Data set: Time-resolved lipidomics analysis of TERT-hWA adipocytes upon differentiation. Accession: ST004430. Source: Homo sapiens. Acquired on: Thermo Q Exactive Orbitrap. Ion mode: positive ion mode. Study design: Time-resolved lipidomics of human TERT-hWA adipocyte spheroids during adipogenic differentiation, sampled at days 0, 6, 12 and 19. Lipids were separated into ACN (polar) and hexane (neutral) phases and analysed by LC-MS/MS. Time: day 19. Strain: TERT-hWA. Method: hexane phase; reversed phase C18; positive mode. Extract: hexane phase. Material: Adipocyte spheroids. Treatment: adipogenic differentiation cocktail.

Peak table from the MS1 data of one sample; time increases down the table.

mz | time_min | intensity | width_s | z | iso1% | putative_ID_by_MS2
413.2666 | 18.92 | 1.8e6 | 35 | 1 | 27 |
498.9019 | 18.92 | 6.3e5 | 589 | - | - |
420.8853 | 18.92 | 6.0e5 | 54 | - | - |
335.1255 | 18.92 | 4.8e5 | 35 | - | - |
569.4338 | 18.92 | 3.7e5 | 32 | 1 | 32 |
927.7415 | 18.92 | 3.3e5 | 16 | 1 | 59 | C59H100O6 [M+Na]+
430.9143 | 18.96 | 1.0e6 | 613 | - | - |
917.7002 | 19.01 | 6.9e5 | 13 | 1 | 63 |
875.7097 | 19.05 | 2.2e6 | 13 | 1 | 62 |
901.7255 | 19.05 | 2.1e6 | 13 | 1 | 63 |
891.6832 | 19.05 | 6.7e5 | 16 | 1 | 60 |
925.8037 | 19.05 | 3.8e5 | 13 | - | - |
851.7089 | 19.10 | 2.3e7 | 16 | 1 | 59 | C53H96O6 [M+Na]+
870.7532 | 19.10 | 1.0e7 | 16 | 1 | 64 |
896.7692 | 19.10 | 7.8e6 | 16 | 1 | 63 |
867.6827 | 19.10 | 4.8e6 | 16 | 1 | 57 |
888.8025 | 19.10 | 4.4e5 | 14 | 1 | 74 |
846.7543 | 19.14 | 1.5e8 | 16 | 1 | 58 | TG 50:3, C53H96O6 [M+NH4]+
874.7842 | 19.14 | 8.6e6 | 14 | 1 | 62 |
930.8477 | 19.14 | 1.7e6 | 14 | 1 | 66 |
919.6968 | 19.14 | 9.7e5 | 14 | 1 | 56 |
860.7683 | 19.14 | 9.5e5 | 14 | - | - |
916.8325 | 19.14 | 8.8e5 | 14 | 1 | 66 |
902.8161 | 19.14 | 7.5e5 | 14 | 1 | 65 |
575.5032 | 19.14 | 5.5e5 | 14 | 1 | 42 |
847.8237 | 19.14 | 3.9e5 | 11 | - | - |
909.6682 | 19.14 | 3.6e5 | 14 | - | - |
846.6872 | 19.19 | 6.0e5 | 24 | 1 | 68 |
922.7841 | 19.24 | 7.0e5 | 49 | 1 | 87 | TG 56:7, C59H100O6 [M+NH4]+
825.6930 | 19.28 | 3.2e7 | 22 | 1 | 57 |
841.6670 | 19.28 | 4.3e6 | 27 | 1 | 57 |
904.8315 | 19.28 | 3.9e6 | 16 | 1 | 61 |
876.7954 | 19.28 | 1.8e6 | 30 | 1 | 56 |
820.8439 | 19.28 | 1.7e6 | 19 | 1 | 48 |
820.6357 | 19.28 | 1.4e6 | 16 | 1 | 65 |
820.6126 | 19.28 | 7.4e5 | 19 | 1 | 69 |
961.6641 | 19.28 | 7.2e5 | 16 | 1 | 55 |
820.4800 | 19.28 | 5.9e5 | 14 | 2 | 64 |
936.8182 | 19.28 | 5.1e5 | 14 | 1 | 59 |
1029.6598 | 19.28 | 4.8e5 | 22 | 1 | 80 |
910.6675 | 19.28 | 3.4e5 | 27 | - | - |
820.7394 | 19.33 | 7.0e8 | 16 | 1 | 56 | TG 48:2, C51H94O6 [M+NH4]+
549.4879 | 19.33 | 3.7e6 | 19 | 1 | 39 | C35H66O5 [M+H-H2O]+
893.6803 | 19.33 | 2.8e6 | 16 | 1 | 53 |
547.4722 | 19.33 | 2.3e6 | 16 | 1 | 44 | C35H63O4+
890.8180 | 19.33 | 1.9e6 | 22 | 1 | 62 |
862.7836 | 19.33 | 8.9e5 | 48 | - | - |
803.7112 | 19.33 | 8.6e5 | 16 | 1 | 56 | C51H94O6 [M+H]+
883.6543 | 19.33 | 7.3e5 | 19 | 1 | 62 |
872.7688 | 19.37 | 7.7e6 | 38 | 1 | 64 |
794.6467 | 19.42 | 1.4e6 | 13 | 1 | 60 |
521.4565 | 19.42 | 1.3e6 | 19 | 1 | 42 | C33H62O5 [M+H-H2O]+
851.7816 | 19.42 | 5.9e5 | 30 | - | - |
394.3532 | 19.42 | 5.6e5 | 1219 | - | - | C21H48NO5+
350.3267 | 19.42 | 3.7e5 | 1259 | - | - | C19H44NO4+
308.2798 | 19.42 | 3.1e5 | 1066 | - | - |
794.7241 | 19.46 | 2.1e8 | 16 | 1 | 55 |
864.8027 | 19.46 | 9.3e5 | 19 | 1 | 52 |
523.4726 | 19.46 | 7.1e5 | 19 | 1 | 31 |
354.2851 | 19.46 | 5.9e5 | 343 | 1 | 16 | C17H40NO6+
795.6666 | 19.46 | 5.9e5 | 11 | - | - |
795.7886 | 19.46 | 5.2e5 | 13 | - | - |
935.6486 | 19.46 | 3.5e5 | 11 | - | - |
858.7562 | 19.46 | 3.2e5 | 51 | - | - |
799.6787 | 19.50 | 1.5e7 | 21 | 1 | 57 |
815.6531 | 19.50 | 2.2e6 | 24 | 1 | 52 |
878.8164 | 19.50 | 1.7e6 | 19 | 1 | 52 |
768.7082 | 19.59 | 1.8e7 | 16 | 1 | 53 |
773.6637 | 19.64 | 2.5e6 | 16 | 1 | 50 |
860.7692 | 19.64 | 2.2e6 | 19 | 1 | 59 | TG 51:3, C54H98O6 [M+NH4]+
853.7169 | 19.64 | 9.5e5 | 30 | - | - |
789.6367 | 19.64 | 4.2e5 | 16 | 1 | 49 |
922.7855 | 19.68 | 2.0e6 | 16 | 1 | 66 |
867.6837 | 19.68 | 1.1e6 | 24 | 1 | 57 |
865.7251 | 19.68 | 4.3e5 | 32 | 1 | 57 |
927.7409 | 19.73 | 6.4e5 | 16 | 1 | 63 |
834.7546 | 19.82 | 8.6e6 | 16 | 1 | 58 | TG 49:2, C52H96O6 [M+NH4]+
839.7098 | 19.82 | 3.0e6 | 16 | 1 | 59 |
855.6842 | 19.82 | 6.5e5 | 16 | 1 | 64 |
863.7908 | 19.82 | 4.6e5 | 48 | - | - |
903.7414 | 19.86 | 1.3e6 | 30 | 1 | 61 |
436.3423 | 19.86 | 5.2e5 | 38 | 1 | 28 |
919.7153 | 19.86 | 3.9e5 | 24 | 1 | 56 |
324.2168 | 19.86 | 3.4e5 | 40 | 1 | 20 |
797.6646 | 19.86 | 3.3e5 | 35 | 1 | 58 |
362.9262 | 19.91 | 1.2e6 | 51 | - | - |
896.7690 | 19.91 | 8.0e5 | 16 | 1 | 65 | C57H98O6 [M+NH4]+
294.9389 | 19.91 | 6.6e5 | 48 | - | - |
420.8850 | 19.91 | 6.0e5 | 40 | - | - |
901.7260 | 19.91 | 4.0e5 | 16 | 1 | 61 | C57H98O6 [M+Na]+
335.1252 | 19.91 | 3.9e5 | 35 | 1 | 19 |
556.8601 | 19.91 | 3.2e5 | 43 | - | - |
877.7257 | 19.95 | 1.8e6 | 30 | 1 | 59 |
413.2663 | 19.95 | 1.3e6 | 32 | 1 | 26 |
301.1410 | 19.95 | 9.7e5 | 35 | 1 | 18 |
498.9014 | 19.95 | 6.4e5 | 48 | - | - |
893.7006 | 19.95 | 5.2e5 | 24 | - | - |
829.6684 | 19.95 | 3.2e5 | 13 | 1 | 57 |
808.7394 | 20.00 | 3.4e6 | 16 | 1 | 56 |
813.6948 | 20.00 | 1.4e6 | 16 | 1 | 54 |
430.9139 | 20.00 | 1.0e6 | 51 | - | - |
352.8974 | 20.00 | 6.0e5 | 43 | - | - |
488.8726 | 20.00 | 4.3e5 | 43 | - | - |
566.8889 | 20.04 | 4.2e5 | 54 | - | - |
924.8006 | 20.09 | 2.9e6 | 19 | 1 | 66 | TG 56:6, C59H102O6 [M+NH4]+
929.7562 | 20.09 | 9.9e5 | 13 | 1 | 66 | C59H102NaO6+
879.7402 | 20.13 | 1.5e7 | 13 | 1 | 60 |
902.8155 | 20.13 | 3.7e6 | 16 | 1 | 61 |
895.7141 | 20.13 | 3.2e6 | 13 | 1 | 59 |
958.8792 | 20.13 | 7.0e5 | 16 | 1 | 65 |
888.8005 | 20.13 | 6.1e5 | 16 | - | - |
947.7279 | 20.13 | 4.4e5 | 19 | 1 | 61 |
874.8742 | 20.13 | 4.2e5 | 11 | 1 | 53 |
930.8477 | 20.13 | 4.0e5 | 16 | 1 | 59 |
874.6968 | 20.13 | 3.9e5 | 13 | 1 | 68 |
944.8635 | 20.13 | 3.7e5 | 16 | 1 | 73 |
492.4051 | 20.13 | 3.0e5 | 51 | - | - |
874.7852 | 20.18 | 6.0e7 | 16 | 1 | 61 |
898.7847 | 20.18 | 3.8e6 | 22 | 1 | 66 |
782.7237 | 20.18 | 4.8e5 | 16 | 1 | 53 | TG 45:0, C48H92O6 [M+NH4]+
905.7529 | 20.18 | 3.8e5 | 19 | - | - |
886.7853 | 20.18 | 3.3e5 | 40 | 1 | 63 |
900.7993 | 20.27 | 2.9e6 | 46 | 1 | 63 |
361.2224 | 20.27 | 3.2e5 | 875 | 1 | 35 | Tributyl citrate, C18H32O7 [M+H]+
853.7237 | 20.31 | 3.0e7 | 19 | 1 | 58 | C53H98O6 [M+Na]+
848.7040 | 20.31 | 4.1e6 | 16 | 1 | 52 |
848.6860 | 20.31 | 4.0e6 | 16 | 1 | 53 |
869.6974 | 20.31 | 3.9e6 | 21 | 1 | 59 |
932.8628 | 20.31 | 3.4e6 | 19 | 1 | 69 |
904.8289 | 20.31 | 1.5e6 | 24 | 1 | 66 |
848.6609 | 20.31 | 1.2e6 | 21 | 1 | 68 |
848.9034 | 20.31 | 6.3e5 | 19 | - | - |
1057.6886 | 20.31 | 4.8e5 | 19 | 1 | 50 |
848.7703 | 20.36 | 5.8e8 | 16 | 1 | 58 | TG 50:2, C53H98O6 [M+NH4]+
921.7112 | 20.36 | 2.5e6 | 16 | 1 | 58 |
918.8472 | 20.36 | 2.1e6 | 19 | 1 | 71 |
575.5032 | 20.36 | 1.7e6 | 16 | 1 | 41 |
577.5190 | 20.36 | 1.3e6 | 19 | 1 | 40 |
890.8168 | 20.36 | 8.3e5 | 19 | 1 | 63 |
911.6815 | 20.36 | 7.2e5 | 19 | 1 | 54 |
831.7454 | 20.36 | 7.1e5 | 16 | 1 | 62 | C53H99O6+
989.7000 | 20.36 | 6.0e5 | 16 | 1 | 63 |
964.8541 | 20.36 | 4.8e5 | 19 | 1 | 71 |
938.7048 | 20.36 | 3.2e5 | 19 | 1 | 54 |
848.8376 | 20.40 | 1.6e6 | 21 | 1 | 72 |
829.7981 | 20.45 | 1.1e7 | 16 | 1 | 55 |
828.7918 | 20.45 | 7.2e5 | 16 | - | - |
822.7551 | 20.53 | 4.7e8 | 16 | 1 | 57 | TG 48:1, C51H96O6 [M+NH4]+
549.4878 | 20.53 | 3.9e6 | 21 | 1 | 44 | C35H66O5 [M+H-H2O]+
895.6948 | 20.53 | 2.1e6 | 16 | 1 | 55 |
551.5042 | 20.53 | 1.0e6 | 16 | 1 | 47 |
879.8123 | 20.53 | 8.4e5 | 32 | - | - |
805.7276 | 20.53 | 6.9e5 | 13 | 1 | 51 |
963.6816 | 20.53 | 5.1e5 | 16 | 1 | 59 |
827.7091 | 20.58 | 2.5e7 | 24 | 1 | 57 | C51H96O6 [M+Na]+
906.8474 | 20.58 | 2.8e6 | 21 | 1 | 63 |
892.8314 | 20.58 | 1.6e6 | 21 | 1 | 61 |
885.6658 | 20.58 | 5.3e5 | 16 | 1 | 66 |
865.8023 | 20.58 | 4.3e5 | 35 | - | - |
1031.6732 | 20.58 | 4.0e5 | 16 | 1 | 61 |
938.8367 | 20.58 | 3.6e5 | 21 | 1 | 83 |
730.5837 | 20.58 | 3.2e5 | 16 | 1 | 37 |
843.6830 | 20.62 | 2.9e6 | 32 | 1 | 58 |
888.7997 | 20.67 | 8.3e5 | 24 | 1 | 67 | TG 53:3, C56H102O6 [M+NH4]+
526.4322 | 20.67 | 3.7e5 | 1267 | - | - | C27H60NO8+
796.7394 | 20.71 | 5.1e7 | 13 | 1 | 54 | TG 46:0, C49H94O6 [M+NH4]+
836.7696 | 20.71 | 3.7e6 | 37 | 1 | 59 | TG 49:1, C52H98O6 [M+NH4]+
523.4723 | 20.71 | 6.6e5 | 24 | 1 | 38 | C33H64O5 [M+H-H2O]+
880.8292 | 20.71 | 5.9e5 | 22 | 1 | 53 |
866.8151 | 20.71 | 3.4e5 | 19 | 1 | 58 |
801.6946 | 20.76 | 6.3e6 | 19 | 1 | 53 | C49H94NaO6+
817.6690 | 20.76 | 9.5e5 | 21 | 1 | 53 |
926.8162 | 20.80 | 1.3e6 | 19 | 1 | 62 | TG 56:5, C59H104O6 [M+NH4]+
806.7609 | 20.80 | 3.9e5 | 16 | 1 | 58 |
862.7850 | 20.85 | 4.7e6 | 16 | 1 | 61 |
867.7405 | 20.89 | 1.2e6 | 16 | 1 | 60 |
810.7548 | 20.89 | 7.2e5 | 24 | 1 | 54 |
825.6949 | 20.98 | 1.1e6 | 35 | 1 | 58 |
905.7570 | 20.98 | 5.9e5 | 21 | 1 | 62 |
799.6796 | 20.98 | 4.3e5 | 35 | 1 | 51 |
413.2662 | 21.07 | 1.4e6 | 32 | 1 | 26 |
841.7257 | 21.07 | 1.1e6 | 19 | 1 | 61 | C52H98O6 [M+Na]+
301.1409 | 21.07 | 1.0e6 | 32 | 1 | 18 |
907.7719 | 21.12 | 4.1e6 | 16 | 1 | 61 | C57H104NaO6+
923.7462 | 21.12 | 9.3e5 | 16 | 1 | 64 |
930.8470 | 21.12 | 5.9e5 | 22 | 1 | 71 |
436.3427 | 21.12 | 4.5e5 | 334 | 1 | 30 | C26H46NO4+
335.1251 | 21.12 | 4.0e5 | 32 | 1 | 24 |
902.8165 | 21.16 | 1.0e7 | 22 | 1 | 63 | TG 54:3, C57H104O6 [M+NH4]+
566.8895 | 21.16 | 4.3e5 | 350 | - | - |
928.8315 | 21.30 | 4.7e5 | 51 | 1 | 57 | TG 56:4, C59H106O6 [M+NH4]+
876.8018 | 21.34 | 1.8e8 | 16 | 1 | 60 | TG 52:2, C55H102O6 [M+NH4]+
881.7555 | 21.34 | 2.4e7 | 19 | 1 | 61 | C55H102O6 [M+Na]+
904.8297 | 21.34 | 7.0e6 | 19 | 1 | 58 | C57H110NO6+
897.7293 | 21.34 | 4.0e6 | 19 | 1 | 56 |
960.8946 | 21.34 | 1.8e6 | 16 | 1 | 64 |
890.8153 | 21.34 | 1.3e6 | 19 | 1 | 60 | C56H108NO6+
949.7433 | 21.34 | 9.6e5 | 16 | 1 | 65 |
946.8793 | 21.34 | 9.1e5 | 16 | 1 | 71 |
932.8625 | 21.34 | 8.8e5 | 19 | 1 | 66 |
918.8485 | 21.34 | 5.8e5 | 19 | 1 | 73 |
603.5348 | 21.34 | 5.1e5 | 16 | 1 | 35 | C39H72O5 [M+H-H2O]+
939.7134 | 21.34 | 3.6e5 | 19 | 1 | 59 |
312.3627 | 21.38 | 6.7e5 | 1315 | - | - |
850.7862 | 21.57 | 2.1e8 | 16 | 1 | 59 |
855.7401 | 21.57 | 2.3e7 | 21 | 1 | 57 |
934.8784 | 21.57 | 1.9e6 | 19 | 1 | 68 |
577.5189 | 21.57 | 1.5e6 | 24 | 1 | 43 | C37H69O4+
880.8177 | 21.57 | 1.4e6 | 32 | 1 | 21 |
923.7269 | 21.57 | 1.1e6 | 19 | 1 | 61 |
920.8634 | 21.57 | 1.0e6 | 19 | 1 | 72 |
907.8472 | 21.57 | 6.6e5 | 24 | - | - |
551.5033 | 21.57 | 5.9e5 | 32 | - | - |
913.6989 | 21.57 | 3.6e5 | 19 | 1 | 55 |
991.7152 | 21.57 | 3.3e5 | 16 | 1 | 61 |
871.7139 | 21.61 | 3.4e6 | 21 | 1 | 58 |
892.8305 | 21.61 | 6.1e5 | 29 | 1 | 62 |
864.8003 | 21.70 | 1.6e6 | 24 | 1 | 64 | TG 51:1, C54H102O6 [M+NH4]+
908.8630 | 21.79 | 5.0e5 | 19 | 1 | 61 |
824.7709 | 21.83 | 3.7e7 | 16 | 1 | 56 |
829.7259 | 21.83 | 9.7e6 | 18 | 1 | 57 |
845.6999 | 21.83 | 1.7e6 | 18 | 1 | 57 |
838.7862 | 21.87 | 5.2e5 | 26 | 1 | 58 | TG 49:0, C52H100O6 [M+NH4]+
498.9020 | 21.96 | 6.5e5 | 358 | - | - |
930.8493 | 22.05 | 8.2e5 | 30 | 1 | 65 |
935.8048 | 22.05 | 4.5e5 | 24 | 1 | 63 |
362.9266 | 22.19 | 1.2e6 | 372 | 1 | 6 |
925.7634 | 22.23 | 3.7e5 | 25 | 1 | 63 |
556.8607 | 22.23 | 3.6e5 | 364 | - | - |
909.7889 | 22.28 | 2.2e6 | 19 | 1 | 62 | C57H106O6 [M+Na]+
488.8733 | 22.28 | 4.7e5 | 315 | - | - |
932.8610 | 22.28 | 3.2e5 | 35 | 1 | 49 |
904.8337 | 22.32 | 4.8e6 | 19 | 1 | 62 | TG 54:2, C57H106O6 [M+NH4]+
369.3519 | 22.37 | 6.6e6 | 13 | 1 | 29 | C27H45+
675.6789 | 22.37 | 1.2e6 | 13 | 1 | 52 |
680.6341 | 22.37 | 5.9e5 | 16 | 1 | 48 |
430.9144 | 22.41 | 1.1e6 | 366 | - | - |
878.8182 | 22.60 | 1.2e7 | 16 | 1 | 61 | TG 52:1, C55H104O6 [M+NH4]+
883.7733 | 22.60 | 6.0e6 | 16 | 1 | 62 | C55H104O6 [M+Na]+
899.7474 | 22.60 | 1.1e6 | 19 | 1 | 65 |
907.8496 | 22.60 | 4.1e5 | 33 | - | - |
852.8027 | 22.87 | 2.9e6 | 19 | 1 | 57 |
857.7581 | 22.87 | 1.8e6 | 19 | 1 | 57 |
873.7324 | 22.87 | 3.6e5 | 19 | 1 | 56 |
932.8658 | 23.14 | 7.9e5 | 19 | 1 | 68 | TG 56:2, C59H110O6 [M+NH4]+
937.8213 | 23.14 | 5.5e5 | 22 | 1 | 71 | C59H110O6 [M+Na]+
906.8508 | 23.51 | 5.2e5 | 19 | 1 | 62 | TG 54:1, C57H108O6 [M+NH4]+
911.8053 | 23.55 | 4.0e5 | 16 | 1 | 60 |
960.8968 | 23.96 | 4.3e5 | 19 | 1 | 74 | TG 58:2, C61H114O6 [M+NH4]+
965.8523 | 24.00 | 3.5e5 | 19 | 1 | 68 | C61H114O6 [M+Na]+
934.8812 | 24.40 | 3.4e5 | 16 | 1 | 65 | TG 56:1, C59H112O6 [M+NH4]+
429.2409 | 24.88 | 3.4e5 | 302 | - | - |
569.4341 | 25.36 | 5.5e5 | 283 | - | - |
384.7725 | 26.91 | 5.3e5 | 923 | 1 | 16 |
550.5113 | 26.99 | 3.3e5 | 524 | - | - |
526.3623 | 27.04 | 7.6e5 | 285 | - | - |
351.2436 | 27.04 | 7.6e5 | 206 | 3 | 60 |
251.0471 | 27.04 | 3.3e5 | 718 | - | - |
371.3160 | 27.08 | 6.0e5 | 719 | 1 | 26 | C22H43O4+
391.2847 | 27.13 | 6.1e6 | 719 | - | - |
327.0084 | 27.13 | 2.0e6 | 718 | - | - |
259.1907 | 27.13 | 5.3e5 | 721 | - | - |
482.4059 | 27.13 | 4.7e5 | 1272 | - | - | C25H56NO7+
548.5047 | 27.17 | 3.9e6 | 543 | - | - |
251.1856 | 27.17 | 8.2e5 | 1267 | - | - | C12H27O5+
545.3400 | 27.17 | 4.1e5 | 818 | - | - |
468.3902 | 27.17 | 3.1e5 | 1205 | - | - |
526.8640 | 27.21 | 4.7e5 | 325 | 2 | 37 |
279.1594 | 27.26 | 6.1e6 | 718 | - | - | C16H23O4+
314.1471 | 27.26 | 4.7e5 | 721 | - | - |
549.5081 | 27.30 | 1.5e6 | 543 | - | - |
419.3161 | 27.35 | 5.7e5 | 719 | - | - | C26H43O4+
369.1255 | 27.35 | 4.9e5 | 718 | - | - |
267.1723 | 27.43 | 3.2e5 | 735 | - | - | C12H28O4P+
313.1437 | 27.48 | 2.2e6 | 721 | - | - | C19H20O4 [M+H]+
284.9615 | 27.48 | 1.1e6 | 543 | - | - | C6H12Cl3O4P [M+H]+
288.9556 | 27.48 | 3.7e5 | 426 | - | - |
280.1628 | 27.52 | 1.1e6 | 718 | - | - |
313.1929 | 27.65 | 6.0e5 | 718 | - | - |
283.2634 | 27.70 | 3.6e5 | 1339 | - | - | C18H35O2+
329.0054 | 28.05 | 2.0e6 | 718 | - | - |
392.2881 | 28.05 | 1.7e6 | 716 | - | - |
492.4056 | 28.05 | 3.8e5 | 718 | - | - | C30H54NO4+
331.0024 | 28.10 | 6.5e5 | 718 | - | - |
277.1286 | 28.10 | 4.5e5 | 1063 | - | - | C12H21O7+
286.9585 | 28.18 | 1.1e6 | 535 | - | - |
327.0784 | 28.32 | 8.9e5 | 718 | - | - |
304.2486 | 28.63 | 8.5e5 | 657 | - | - | C16H34NO4+
271.1461 | 28.63 | 4.8e5 | 716 | - | - |
287.2220 | 28.63 | 4.8e5 | 657 | - | - |
438.3795 | 30.96 | 5.0e5 | 1267 | - | - | C23H52NO6+
553.4601 | 31.54 | 8.1e5 | 521 | - | - |
413.2668 | 31.98 | 3.0e6 | 644 | 1 | 27 |
301.1414 | 31.98 | 2.0e6 | 646 | - | - |
302.1448 | 32.16 | 3.9e5 | 644 | - | - |
554.4634 | 32.33 | 3.4e5 | 484 | - | - |
441.2983 | 32.38 | 3.1e5 | 641 | - | - |
335.1257 | 32.47 | 8.8e5 | 646 | - | - |
383.2046 | 32.51 | 4.7e5 | 662 | - | - | C18H32NaO7+
340.9291 | 32.55 | 5.4e5 | 281 | - | - |
326.3784 | 32.55 | 5.0e5 | 1453 | 1 | 22 |
408.9168 | 32.55 | 4.0e5 | 207 | - | - |
447.9046 | 32.55 | 3.7e5 | 141 | - | - |
272.9417 | 32.55 | 3.5e5 | 453 | - | - |
379.9170 | 32.55 | 3.2e5 | 183 | - | - |
420.8855 | 32.60 | 1.0e6 | 164 | - | - |
352.8979 | 32.60 | 9.1e5 | 223 | - | - |
488.8731 | 32.60 | 8.7e5 | 64 | - | - |
273.1676 | 32.60 | 8.5e5 | 169 | 1 | 13 |
556.8606 | 32.60 | 7.4e5 | 24 | - | - |
692.8353 | 32.60 | 5.8e5 | 11 | - | - |
624.8480 | 32.60 | 5.8e5 | 13 | - | - |
255.0591 | 32.60 | 4.4e5 | 611 | - | - |
760.8230 | 32.60 | 4.3e5 | 13 | - | - |
299.1105 | 32.60 | 3.7e5 | 657 | - | - |
476.9044 | 32.60 | 3.5e5 | 119 | 1 | 18 |
828.8100 | 32.60 | 3.5e5 | 13 | - | - |
515.8925 | 32.60 | 3.3e5 | 24 | - | - |
284.9105 | 32.60 | 3.0e5 | 289 | - | - |
362.9265 | 32.64 | 1.8e7 | 11 | 1 | 6 |
430.9143 | 32.64 | 1.7e7 | 11 | 1 | 7 |
498.9018 | 32.64 | 1.3e7 | 11 | 1 | 8 |
566.8893 | 32.64 | 9.3e6 | 11 | 1 | 9 |
294.9392 | 32.64 | 8.2e6 | 11 | 1 | 4 |
634.8767 | 32.64 | 7.3e6 | 11 | 1 | 11 |
702.8641 | 32.64 | 6.3e6 | 11 | 1 | 13 |
770.8515 | 32.64 | 5.0e6 | 11 | 1 | 13 |
838.8389 | 32.64 | 3.9e6 | 11 | 1 | 12 |
906.8264 | 32.64 | 2.9e6 | 11 | 1 | 12 |
974.8141 | 32.64 | 1.9e6 | 11 | 1 | 17 |
736.8579 | 32.64 | 1.5e6 | 11 | - | - |
1042.8017 | 32.64 | 1.4e6 | 11 | 1 | 16 |
804.8454 | 32.64 | 1.3e6 | 8 | 1 | 9 |
668.8705 | 32.64 | 1.1e6 | 11 | - | - |
872.8327 | 32.64 | 9.9e5 | 8 | 1 | 10 |
1110.7892 | 32.64 | 9.7e5 | 8 | 1 | 20 |
940.8204 | 32.64 | 8.0e5 | 8 | - | - |
1178.7771 | 32.64 | 6.8e5 | 8 | 1 | 15 |
1008.8081 | 32.64 | 6.3e5 | 8 | - | - |
1076.7954 | 32.64 | 4.6e5 | 8 | - | - |
600.8833 | 32.64 | 3.7e5 | 11 | - | - |
737.3596 | 32.64 | 3.7e5 | 8 | - | - |
839.3408 | 32.64 | 3.5e5 | 8 | 2 | 138 |
771.3533 | 32.64 | 3.4e5 | 8 | - | - |
805.3471 | 32.64 | 3.3e5 | 8 | - | - |
324.2172 | 32.64 | 3.2e5 | 21 | - | - |
703.3657 | 32.64 | 3.2e5 | 8 | - | - |
378.9006 | 32.69 | 8.4e5 | 11 | - | - |
446.8883 | 32.69 | 8.1e5 | 11 | - | - |
514.8760 | 32.69 | 5.2e5 | 13 | - | - |
300.8956 | 32.69 | 5.2e5 | 11 | - | - |
368.8831 | 32.69 | 4.7e5 | 11 | - | - |
310.9131 | 32.69 | 4.5e5 | 11 | - | - |
582.8633 | 32.69 | 4.2e5 | 11 | - | - |
436.8710 | 32.69 | 3.7e5 | 11 | - | - |
650.8508 | 32.69 | 3.4e5 | 11 | - | - |
